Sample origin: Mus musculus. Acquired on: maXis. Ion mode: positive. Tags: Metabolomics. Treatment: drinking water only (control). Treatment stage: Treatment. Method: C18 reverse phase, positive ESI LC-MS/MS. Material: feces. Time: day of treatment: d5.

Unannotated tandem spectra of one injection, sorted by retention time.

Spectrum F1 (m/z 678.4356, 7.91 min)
**main peaks** 678.4315, 351.2511
**other peaks** 649.9184, 649.4382, 649.4105, 352.2502, 637.3733, 353.1741, 364.8518, 513.7751, 164.9217, 162.0900, 175.0365, 262.1168

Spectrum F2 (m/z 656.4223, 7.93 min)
**main peaks** 656.4207, 627.9207
**other peaks** 628.4323, 351.2527, 138.1441, 343.1971, 175.1339, 627.4151, 261.9687, 322.8593, 371.2416, 646.1027, 654.0205, 596.0691

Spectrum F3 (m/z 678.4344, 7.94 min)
**main peaks** 678.4340, 351.2501, 323.2497, 649.4196, 323.1547, 213.0830, 175.1339, 103.0441, 343.9783
**other peaks** 353.2524, 474.6748, 627.9249, 643.4222, 112.0284

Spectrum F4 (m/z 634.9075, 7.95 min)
**main peaks** 634.9081, 605.4031
**other peaks** 301.1434, 373.2270, 302.1375, 240.9190, 305.2172, 209.1173, 598.3914, 90.9767, 583.3871, 384.4006, 591.3801, 467.8218

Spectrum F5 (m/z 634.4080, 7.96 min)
**main peaks** 634.4055
**other peaks** 301.1428, 605.9018, 327.2235, 375.1933, 605.4011, 250.1328, 322.8627, 327.1947, 429.2852, 175.1233, 459.8157, 234.1724, 619.3958

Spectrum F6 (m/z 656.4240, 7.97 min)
**main peaks** 656.4176
**other peaks** 80.9503, 378.3250, 124.9378, 255.0203, 653.4402, 338.8395, 344.9080, 329.2489, 629.7095, 484.7982, 508.3193, 115.0746, 256.1613

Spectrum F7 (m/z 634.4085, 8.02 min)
**main peaks** 158.9619, 301.1431, 544.7942, 420.8077, 226.9525, 300.8810, 304.9152, 363.8652, 263.1219, 343.2217, 374.7722, 365.1253, 382.8289, 102.9049

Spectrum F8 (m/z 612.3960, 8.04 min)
**main peaks** 612.3926
**other peaks** 301.1384, 583.9008, 575.1532, 207.0613, 363.8503, 567.3893, 513.0142, 317.2428, 318.6891, 583.3972, 338.8654, 592.8366, 202.0826

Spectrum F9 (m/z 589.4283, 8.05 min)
**main peaks** 589.4266
**other peaks** 585.9159, 176.1008, 558.0286, 299.0151, 362.1799, 313.2085, 97.0615, 188.2187, 327.2237, 587.3074, 413.3599, 299.1458, 322.8619

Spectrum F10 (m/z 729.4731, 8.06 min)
**main peaks** 729.4672
**other peaks** 565.3257, 108.0848, 693.4491, 186.1191, 596.7152, 358.9600, 289.2069, 199.9575, 462.9161, 158.9643, 724.7601, 377.2627, 279.0938

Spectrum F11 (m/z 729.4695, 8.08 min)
**main peaks** 729.4675
**other peaks** 700.4565, 175.1302, 692.9783, 695.3143, 586.8693, 401.2480, 67.0260, 133.0844, 160.0943, 700.9398, 715.4458, 132.9875, 389.2544

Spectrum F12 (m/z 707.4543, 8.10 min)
**main peaks** 707.4562
**other peaks** 678.4594, 117.0880, 679.1224, 278.8979, 90.9787, 157.1096, 508.1805, 131.0695, 436.9725, 633.5071, 669.4383, 388.9315, 175.1326

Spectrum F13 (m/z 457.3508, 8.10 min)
**main peaks** 457.3497, 327.2166
**other peaks** 159.0797, 179.1797, 349.1709, 320.8683, 295.1911, 365.1255, 455.3297, 417.3222, 132.9874, 283.2756, 329.8109, 324.1563

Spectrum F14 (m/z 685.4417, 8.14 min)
**main peaks** 685.4387
**other peaks** 656.9429, 448.2939, 419.2262, 87.0435, 535.3207, 603.4157, 116.0834, 338.8652, 657.4326, 652.4093, 376.2438, 574.1760, 593.3423

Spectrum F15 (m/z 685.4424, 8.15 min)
**main peaks** 685.4412
**other peaks** 115.0761, 175.1364, 447.2895, 674.5737, 683.4273, 389.2684, 103.0424, 681.4448, 302.1513, 89.0623, 239.0405, 657.4202, 270.9704

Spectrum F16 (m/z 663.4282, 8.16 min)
**main peaks** 663.4260
**other peaks** 634.4448, 452.7877, 634.4361, 550.7870, 159.0269, 324.8795, 418.2321, 220.9665, 103.0393, 273.2101, 351.8093, 503.8025, 447.8394

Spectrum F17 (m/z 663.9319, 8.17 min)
**main peaks** 663.9307
**other peaks** 634.4312, 119.0884, 138.1068, 662.4088, 175.1313, 224.9710, 437.1844, 186.1245, 392.0899, 255.0617, 373.2202, 623.0131, 233.1666

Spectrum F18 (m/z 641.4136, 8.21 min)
**main peaks** 641.4158, 365.1402, 476.8252, 612.9005
**other peaks** 536.8052, 215.1511, 601.3951, 369.1169, 201.0773, 581.7122, 174.0358, 218.8232, 324.8578, 433.2398

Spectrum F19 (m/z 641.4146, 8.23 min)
**main peaks** 641.4141, 612.4139, 612.9290, 360.8415, 633.9669, 613.4313, 447.2589, 117.0061, 639.4005
**other peaks** 322.8658, 128.9627, 428.8733, 178.1326, 616.0112

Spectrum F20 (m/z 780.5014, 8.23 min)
**main peaks** 780.5074, 373.2292
**other peaks** 108.0847, 175.1337, 751.4949, 476.7733, 90.9767, 447.2957, 439.8775, 726.4620, 521.6954, 754.4114, 407.2268, 310.2389

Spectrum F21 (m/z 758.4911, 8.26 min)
**main peaks** 758.4891, 108.0876
**other peaks** 729.9875, 755.4630, 121.0971, 565.3201, 418.8222, 730.4792, 260.2600, 554.7651, 729.4644, 373.2358, 388.8571, 175.1314

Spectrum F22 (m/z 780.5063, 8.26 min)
**main peaks** 780.5015, 751.9999, 291.2153, 87.0458, 89.0605, 256.7632, 455.3680
**other peaks** 259.0811, 313.1981, 378.1901, 316.1568, 186.1191, 204.0885, 330.2443

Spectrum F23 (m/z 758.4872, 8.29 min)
**main peaks** 758.4915
**other peaks** 755.4570, 689.4183, 729.4810, 115.0767, 99.0991, 156.9430, 179.1077, 358.8505, 756.1763, 275.1324, 117.0965, 244.1450, 69.9609

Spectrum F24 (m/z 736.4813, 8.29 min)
**main peaks** 736.4772
**other peaks** 313.1978, 87.0439, 539.5358, 470.3190, 707.4693, 108.0894, 133.0928, 733.9292, 299.2659, 361.1891, 188.1013, 103.0398, 239.1481

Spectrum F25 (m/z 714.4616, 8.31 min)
**main peaks** 714.4642
**other peaks** 711.4254, 651.3895, 685.4512, 99.0794, 175.1374, 328.0582, 202.0994, 685.9640, 108.0845, 373.2243, 520.5970, 172.0979, 233.1725

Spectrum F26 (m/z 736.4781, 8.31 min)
**main peaks** 736.4741
**other peaks** 117.0921, 377.2082, 291.2182, 405.2153, 226.9520, 389.2469, 734.0149, 178.0158, 581.3047, 271.1143, 289.1998, 541.3749, 544.3624

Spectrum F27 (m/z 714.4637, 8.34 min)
**main peaks** 714.4611
**other peaks** 711.1767, 304.9049, 330.2514, 685.9604, 361.1811, 499.2751, 690.0766, 222.8827, 335.3067, 75.9433, 175.1393, 529.8781, 431.7603

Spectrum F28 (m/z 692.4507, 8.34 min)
**main peaks** 692.4529
**other peaks** 663.4705, 80.9611, 300.8801, 394.7674, 108.0848, 87.0551, 453.2281, 659.3999, 246.8834, 173.0827, 254.8967, 433.2265, 526.8348

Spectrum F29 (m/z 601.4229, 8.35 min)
**main peaks** 343.2322, 389.2609, 79.0655, 599.6812, 563.3822, 374.8032, 449.2965, 597.9979, 255.1602, 332.2102, 227.0661, 511.7588, 351.2505, 558.8554

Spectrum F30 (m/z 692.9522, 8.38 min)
**main peaks** 692.9540, 175.1348
**other peaks** 144.0791, 117.0928, 223.1213, 164.9226, 362.1249, 513.8144, 63.0728, 267.0722, 90.9818, 664.4308, 611.4395, 689.4691

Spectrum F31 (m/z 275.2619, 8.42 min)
**main peaks** 191.0879, 218.1117, 203.0884, 155.0905, 233.1341, 178.0812, 204.0967, 115.0535, 205.1057, 105.0731, 117.0712, 179.0864, 129.0719, 167.0869

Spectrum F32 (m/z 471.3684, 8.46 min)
**main peaks** 471.3717
**other peaks** 194.1158, 196.1680, 166.0970, 382.8541, 109.0987, 331.2120, 105.0709, 343.2220, 363.1708, 262.1093, 267.0826, 453.2781, 251.0412

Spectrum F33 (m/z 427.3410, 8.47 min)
**main peaks** 427.3414, 324.3287, 95.0862
**other peaks** 233.0982, 226.0411, 201.1269, 335.1121, 313.1992, 407.2135, 80.9509, 395.8131, 124.0868, 259.2073, 269.1590

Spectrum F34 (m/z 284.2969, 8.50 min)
**main peaks** 284.2938, 102.0874, 130.1219, 282.2256, 134.0948
**other peaks** 133.1095, 119.0434, 173.1803, 135.1032, 172.1797, 95.0851, 203.1107, 243.1654, 109.1050

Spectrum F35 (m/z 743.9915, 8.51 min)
**main peaks** 743.9888
**other peaks** 709.4579, 157.0982, 285.8340, 226.9563, 698.7706, 714.4995, 714.9946, 68.0965, 175.1350, 699.1070, 705.7668, 108.0874, 544.7134

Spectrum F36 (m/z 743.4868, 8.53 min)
**main peaks** 743.4854
**other peaks** 295.1645, 715.4932, 572.4212, 254.1552, 460.8067, 339.6901, 401.2965, 714.5037, 448.8047, 280.9674, 361.2243, 358.8365, 108.0872

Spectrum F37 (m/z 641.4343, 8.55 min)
**main peaks** 641.4364
**other peaks** 576.3702, 639.4101, 331.2110, 157.1027, 88.0485, 260.8667, 157.1201, 473.4810, 275.1395, 363.9228, 348.2320, 247.0990, 301.2238

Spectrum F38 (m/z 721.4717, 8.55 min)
**main peaks** 721.4724
**other peaks** 692.4650, 233.1760, 692.9664, 607.3815, 313.1925, 120.9659, 437.2057, 177.0494, 157.1201, 648.9266, 117.0903, 274.9021, 531.8804

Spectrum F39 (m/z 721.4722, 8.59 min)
**main peaks** 721.4677, 692.4628
**other peaks** 257.2192, 648.8609, 115.0769, 174.1490, 710.4304, 186.1247, 147.0599, 587.2359, 309.0432, 404.2045, 197.0225, 180.8950

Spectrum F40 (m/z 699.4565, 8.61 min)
**main peaks** 699.4594
**other peaks** 131.0938, 226.9472, 623.4095, 233.1801, 371.2404, 672.4202, 644.4377, 697.0995, 498.2987, 301.1393, 157.1325, 332.2117, 641.0754

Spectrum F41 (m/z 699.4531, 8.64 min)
**main peaks** 699.4556
**other peaks** 670.4537, 343.2202, 697.4048, 670.9534, 615.0448, 697.0761, 301.1432, 273.1674, 372.0141, 331.2145, 244.8569, 534.3444, 632.4454

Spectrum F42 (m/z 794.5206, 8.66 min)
**main peaks** 794.5192
**other peaks** 779.6165, 792.7432, 367.2750, 108.0849, 165.0930, 131.0692, 791.5259, 761.9662, 626.5165, 421.0179, 558.0381, 732.1482, 637.4109

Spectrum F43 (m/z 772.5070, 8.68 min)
**main peaks** 772.5076
**other peaks** 743.4862, 373.2352, 117.0938, 420.2317, 103.0404, 258.1576, 186.1167, 749.5126, 748.1580, 233.1823, 523.4782, 403.2500, 185.8862

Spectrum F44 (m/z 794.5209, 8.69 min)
**main peaks** 794.5198, 133.0863
**other peaks** 137.1136, 709.4348, 747.8318, 447.3001, 158.9646, 175.1354, 331.2535, 87.0534, 117.0925, 121.0994, 763.0214, 177.1140

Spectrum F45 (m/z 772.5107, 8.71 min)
**main peaks** 772.5073
**other peaks** 505.3297, 391.2344, 743.9933, 389.2512, 423.9334, 301.1898, 321.1941, 226.0769, 747.8345, 179.0981, 233.1754, 209.0955, 186.1200

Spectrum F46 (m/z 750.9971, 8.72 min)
**main peaks** 750.9947
**other peaks** 747.4818, 721.9870, 748.1447, 117.1015, 722.4916, 748.5105, 231.2110, 219.2101, 157.1083, 747.8182, 397.2222, 369.2072, 749.4933

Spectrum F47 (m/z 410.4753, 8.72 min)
**main peaks** 410.4743
**other peaks** 242.2842, 214.2552, 380.1468, 327.2347, 140.0723, 341.7386, 229.1240, 327.0780, 139.9970, 297.1050, 308.9675, 118.9287, 329.2604

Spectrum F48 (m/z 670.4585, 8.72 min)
**main peaks** 670.4570
**other peaks** 668.4103, 447.3026, 667.4000, 157.1222, 374.2319, 233.1801, 175.1507, 561.1965, 667.7260, 462.3669, 218.9747, 477.2495, 668.9526

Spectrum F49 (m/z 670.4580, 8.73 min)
**main peaks** 670.4594
**other peaks** 448.3078, 667.4198, 447.2940, 505.3353, 668.4163, 667.7377, 90.9793, 324.8533, 307.2164, 93.0713, 610.0789, 441.2621, 175.1115

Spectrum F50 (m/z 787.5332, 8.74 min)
**main peaks** 787.5333
**other peaks** 240.9209, 137.1105, 286.0868, 172.1097, 184.8965, 579.3747, 630.7974, 679.4431, 350.8395, 186.1285, 451.0838, 732.5136, 539.1013

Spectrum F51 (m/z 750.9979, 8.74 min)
**main peaks** 750.9996
**other peaks** 135.1199, 175.1326, 99.0880, 748.1681, 331.2118, 341.1881, 121.1071, 340.7586, 285.2770, 413.7225, 349.2884, 323.0893, 146.9571

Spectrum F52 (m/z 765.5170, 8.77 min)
**main peaks** 765.5197
**other peaks** 117.0913, 739.6913, 503.3282, 763.5125, 332.2105, 521.3373, 762.5026, 116.0819, 255.1616, 373.2319, 305.0489, 680.9145, 729.0085

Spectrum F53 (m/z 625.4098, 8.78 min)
**main peaks** 622.0326, 625.4136, 623.0392, 540.0109
**other peaks** 437.2283, 558.0132, 475.9855, 623.3902, 447.2964, 287.9492, 333.9593, 90.9810, 327.2363, 160.0071

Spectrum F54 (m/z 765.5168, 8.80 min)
**main peaks** 765.5171, 728.4745, 763.5187
**other peaks** 695.4637, 240.0939, 339.8664, 361.2059, 179.0925, 322.8703, 762.9791, 157.1184, 447.2946, 718.4884, 596.1641

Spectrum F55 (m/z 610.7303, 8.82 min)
**main peaks** 610.7310, 411.2460, 188.1020, 393.2100, 314.2024, 344.7802, 95.0898, 202.0974, 404.8050, 498.3067, 335.2241, 182.8928, 103.0405, 144.0785

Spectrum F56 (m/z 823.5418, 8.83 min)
**main peaks** 823.5388
**other peaks** 101.0964, 208.1332, 108.0893, 244.1677, 115.0793, 186.1251, 157.1187, 773.9894, 233.1758, 821.5373, 620.8041, 795.5269, 157.1005

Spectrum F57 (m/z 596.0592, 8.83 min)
**main peaks** 596.0569, 175.1319, 117.0924, 185.8919, 345.2196, 426.7780, 428.0109, 565.3331, 593.4340, 459.0888, 483.7370, 311.2959, 389.2508, 593.3710

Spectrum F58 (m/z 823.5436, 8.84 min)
**main peaks** 823.5443, 811.5124
**other peaks** 458.8380, 288.9695, 741.7030, 347.2285, 437.2112, 484.8793, 815.8726, 300.8741, 677.4424, 275.0777, 575.6992, 821.0253

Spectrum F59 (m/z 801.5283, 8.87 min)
**main peaks** 801.5287
**other peaks** 593.3557, 101.0986, 186.1310, 752.8251, 346.8920, 498.9227, 87.0465, 629.8283, 164.9330, 279.1784, 702.4233, 335.7675, 233.0102

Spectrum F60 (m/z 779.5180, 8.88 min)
**main peaks** 779.5174
**other peaks** 723.4492, 175.1403, 332.2035, 503.3195, 117.0969, 748.1447, 516.7386, 108.0875, 391.8679, 117.0542, 418.9221, 718.1375, 242.8592
